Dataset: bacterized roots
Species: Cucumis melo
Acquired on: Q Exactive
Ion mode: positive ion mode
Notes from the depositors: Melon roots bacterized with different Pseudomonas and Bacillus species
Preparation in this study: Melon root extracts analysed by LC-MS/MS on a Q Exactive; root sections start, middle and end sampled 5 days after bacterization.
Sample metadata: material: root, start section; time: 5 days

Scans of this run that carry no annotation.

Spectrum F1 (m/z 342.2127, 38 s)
{"mz_array": [89.0598, 117.0910, 135.1016, 342.2126],
 "intensity_array": [0.125, 0.047, 1.000, 0.169]}

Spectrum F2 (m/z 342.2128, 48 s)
{"mz_array": [89.0599, 135.1016, 342.2136],
 "intensity_array": [0.131, 1.000, 0.154]}

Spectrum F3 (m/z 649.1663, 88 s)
{"mz_array": [98.9754, 107.0492, 116.9860, 158.9967, 177.0072, 215.0238, 219.0179, 233.0337, 275.0437, 335.0651, 353.0759, 441.1076, 483.1172],
 "intensity_array": [0.226, 0.321, 0.098, 1.000, 0.328, 0.055, 0.274, 0.219, 0.365, 0.354, 0.398, 0.124, 0.162]}

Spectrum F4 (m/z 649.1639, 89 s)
{"mz_array": [98.9754, 107.0493, 116.9861, 158.9967, 177.0071, 219.0176, 233.0339, 275.0437, 289.0598, 335.0645, 353.0760, 441.1082, 483.1169],
 "intensity_array": [0.227, 0.361, 0.117, 1.000, 0.453, 0.333, 0.292, 0.406, 0.042, 0.431, 0.457, 0.147, 0.131]}

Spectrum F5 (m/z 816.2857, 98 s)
{"mz_array": [76.0220, 107.0493, 162.0220, 179.0484, 182.0641, 233.0592, 285.0910, 308.0905, 414.1329, 610.2738, 674.4238],
 "intensity_array": [0.179, 0.435, 0.368, 1.000, 0.068, 0.087, 0.225, 0.255, 0.278, 0.049, 0.044]}

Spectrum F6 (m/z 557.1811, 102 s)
{"mz_array": [107.0492, 137.0599, 157.0476, 173.0426, 175.0756, 289.0896, 317.0844, 324.1307, 441.1377, 451.1454, 557.1851],
 "intensity_array": [0.717, 0.099, 0.174, 0.153, 0.102, 1.000, 0.438, 0.048, 0.092, 0.082, 0.947]}

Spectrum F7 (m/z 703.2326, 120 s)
{"mz_array": [107.0492, 157.0473, 203.0525, 219.1024, 319.0993, 425.1422, 435.1503, 703.2410],
 "intensity_array": [0.207, 0.044, 0.206, 0.042, 0.275, 1.000, 0.100, 0.284]}

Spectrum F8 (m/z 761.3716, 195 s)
{"mz_array": [84.9612, 108.0825, 184.0730, 351.1426, 461.7844, 701.3454, 761.3734],
 "intensity_array": [0.033, 0.032, 0.072, 0.188, 0.039, 0.221, 1.000]}

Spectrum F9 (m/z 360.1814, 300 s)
{"mz_array": [91.0544, 149.0417, 149.0595, 268.2998, 269.0341, 325.8898],
 "intensity_array": [1.000, 0.108, 0.132, 0.476, 0.132, 0.148]}

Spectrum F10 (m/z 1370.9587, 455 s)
{"mz_array": [383.1399, 384.1464, 439.2038, 440.2074, 495.2658, 496.2704, 551.3257, 552.3318, 607.3892, 608.3963, 633.7346, 663.4521, 664.4556, 681.9341, 831.9598, 857.4004],
 "intensity_array": [0.222, 0.053, 0.555, 0.096, 1.000, 0.537, 0.468, 0.375, 0.577, 0.338, 0.051, 0.677, 0.543, 0.056, 0.056, 0.059]}

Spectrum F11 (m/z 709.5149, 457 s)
{"mz_array": [134.9819, 327.0783, 328.0809, 383.1419, 384.1447, 439.2030, 440.2067, 495.2657, 496.2693, 551.3288, 552.3318, 597.4840, 607.3898, 608.3948, 664.4578],
 "intensity_array": [0.143, 0.072, 0.054, 0.143, 0.193, 0.291, 0.417, 0.468, 1.000, 0.196, 0.633, 0.130, 0.144, 0.719, 0.593]}
